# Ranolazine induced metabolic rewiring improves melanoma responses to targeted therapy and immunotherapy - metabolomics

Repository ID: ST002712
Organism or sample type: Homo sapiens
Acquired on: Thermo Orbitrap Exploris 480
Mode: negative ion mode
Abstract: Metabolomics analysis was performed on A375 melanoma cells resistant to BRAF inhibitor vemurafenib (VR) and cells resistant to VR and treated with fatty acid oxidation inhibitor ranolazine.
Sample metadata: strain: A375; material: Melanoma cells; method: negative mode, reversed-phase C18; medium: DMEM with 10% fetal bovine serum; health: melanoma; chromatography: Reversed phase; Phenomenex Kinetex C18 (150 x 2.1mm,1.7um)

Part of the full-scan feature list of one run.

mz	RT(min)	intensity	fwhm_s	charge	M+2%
419.229	1.95	1.0e5	7	-	-
275.169	1.95	6.7e4	2	-	-
146.966	1.95	6.8e5	9	-	-
571.289	1.95	1.5e5	2	-	-
555.273	1.95	1.4e5	2	-	-
249.150	1.95	1.0e5	2	-	-
209.103	1.95	7.1e4	7	-	-
140.986	1.95	5.8e4	7	-	-
475.255	1.95	5.7e4	6	-	-
353.161	1.95	5.5e4	1	-	-
171.139	1.96	2.2e5	36	-	-
197.118	1.96	1.2e5	6	-	-
345.192	1.96	1.0e5	7	-	-
213.186	1.96	9.3e4	13	-	-
275.150	1.96	5.9e4	1	-	-
485.239	1.96	5.5e4	2	-	-
379.156	1.96	7.1e5	2	1	-
279.164	1.96	6.9e5	2	1	-
129.092	1.96	3.4e5	11	-	-
491.192	1.96	3.1e5	1	1	-
477.177	1.96	2.9e5	1	1	-
371.171	1.96	2.1e5	9	-	-
587.307	1.96	1.9e5	2	-	-
447.143	1.96	1.7e5	2	-	-
396.146	1.96	1.5e5	2	-	-
369.127	1.96	1.3e5	2	-	-
183.013	1.96	9.7e4	3	-	-
284.103	1.96	7.3e4	8	-	-
251.113	1.96	6.4e4	6	-	-
471.224	1.96	6.3e4	3	-	-
451.086	1.96	6.0e4	1	-	-
77.792	1.96	5.9e4	1	-	-
359.171	1.97	4.6e5	8	1	-
597.305	1.97	3.4e5	2	1	-
522.284	1.97	2.7e5	2	-	-
138.020	1.97	2.5e5	4	-	-
287.186	1.97	1.9e5	3	-	-
323.169	1.97	1.9e5	2	-	-
333.192	1.97	1.4e5	4	-	-
429.213	1.97	1.4e5	7	-	-
367.262	1.97	1.1e5	3	-	-
279.124	1.97	1.0e5	2	-	-
390.295	1.97	8.0e4	4	-	-
346.159	1.97	7.9e4	3	-	-
399.166	1.97	7.7e4	9	-	-
297.171	1.97	7.1e4	5	-	-
238.102	1.97	6.8e4	9	-	-
263.129	1.97	6.6e4	2	-	-
161.936	1.97	6.5e4	3	-	-
515.131	1.97	6.4e4	1	-	-
420.152	1.97	6.0e4	2	-	-
160.936	1.97	3.9e5	6	-	-
253.145	1.97	3.9e5	2	-	-
331.176	1.97	2.0e5	14	-	-
169.087	1.97	1.8e5	5	-	-
401.218	1.97	1.8e5	3	-	-
291.200	1.97	1.7e5	2	-	-
386.237	1.97	1.2e5	1	-	-
281.139	1.97	9.5e4	4	-	-
434.237	1.97	9.5e4	2	-	-
273.075	1.97	9.1e4	6	-	-
411.094	1.97	8.9e4	1	-	-
413.182	1.97	8.7e4	6	-	-
281.249	1.97	7.6e4	3	-	-
158.939	1.97	7.6e4	14	-	-
461.239	1.97	7.2e4	5	-	-
156.067	1.97	6.8e4	1	-	-
301.202	1.97	6.7e4	3	-	-
323.150	1.97	6.3e4	2	-	-
295.155	1.97	6.1e4	3	-	-
487.255	1.97	6.0e4	5	-	-
404.255	1.97	5.7e4	2	-	-
355.176	1.97	1.5e5	4	-	-
461.203	1.97	1.4e5	5	-	-
369.192	1.97	8.3e4	6	-	-
80.917	1.97	6.7e4	2	-	-
141.056	1.97	5.8e4	2	-	-
431.338	1.97	5.6e4	2	-	-
389.292	1.98	3.5e5	11	-	-
419.192	1.98	2.6e5	2	-	-
401.182	1.98	2.5e5	5	-	-
415.197	1.98	2.3e5	4	-	-
271.155	1.98	1.9e5	2	-	-
337.184	1.98	1.8e5	2	-	-
150.002	1.98	1.8e5	3	-	-
211.134	1.98	1.5e5	4	-	-
375.276	1.98	1.5e5	7	-	-
305.216	1.98	1.4e5	2	-	-
459.224	1.98	1.3e5	8	-	-
119.947	1.98	1.1e5	6	-	-
419.283	1.98	1.1e5	5	-	-
473.239	1.98	9.8e4	5	-	-
359.207	1.98	9.1e4	9	-	-
435.278	1.98	9.0e4	5	-	-
427.198	1.98	8.9e4	7	-	-
404.310	1.98	8.9e4	7	-	-
306.197	1.98	8.3e4	4	-	-
441.213	1.98	5.6e4	4	-	-
393.172	1.98	6.8e5	2	1	-
461.159	1.98	1.6e5	3	-	-
